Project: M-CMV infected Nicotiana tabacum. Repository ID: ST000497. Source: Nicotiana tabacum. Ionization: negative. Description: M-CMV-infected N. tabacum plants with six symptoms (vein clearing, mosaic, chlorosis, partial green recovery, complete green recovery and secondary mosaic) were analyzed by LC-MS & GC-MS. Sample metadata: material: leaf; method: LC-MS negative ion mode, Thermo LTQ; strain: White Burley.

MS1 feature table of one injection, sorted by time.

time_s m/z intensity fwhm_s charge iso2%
358 855.7 3.6e3 3 - -
358 802.3 3.3e3 9 - -
358 692.6 2.9e3 5 - -
358 684.0 2.4e3 5 - -
358 891.5 2.3e3 5 - -
358 201.2 2.1e3 4 - -
358 535.6 2.1e3 13 - -
358 810.4 1.8e3 3 - -
358 712.7 1.8e3 7 - -
358 488.7 1.1e3 4 - -
358 172.4 5.1e3 7 - -
358 451.7 2.7e3 3 - -
358 528.5 1.7e3 4 - -
358 515.6 1.1e3 4 - -
359 889.4 4.2e3 16 - -
359 178.4 2.9e3 4 - -
359 904.8 2.6e3 4 - -
359 523.6 2.0e3 10 - -
359 705.7 1.5e3 4 - -
359 956.0 9.9e2 4 - -
359 591.7 2.7e3 4 - -
359 670.6 2.5e3 4 - -
359 864.8 2.3e3 7 - -
359 707.3 1.7e3 6 - -
359 798.7 1.5e3 10 - -
359 657.0 1.5e3 5 - -
359 551.8 1.2e3 4 - -
359 826.3 8.8e2 3 - -
360 682.0 5.8e3 4 - -
360 595.3 4.2e3 7 1 -
360 772.8 3.9e3 12 - -
360 505.6 3.9e3 6 - -
360 829.8 3.5e3 3 - -
360 611.4 2.4e3 5 - -
360 687.3 2.3e3 6 - -
360 766.7 2.2e3 3 - -
360 438.6 1.8e3 3 - -
360 778.0 1.6e3 3 - -
360 270.4 1.5e3 7 - -
360 625.8 1.4e3 7 - -
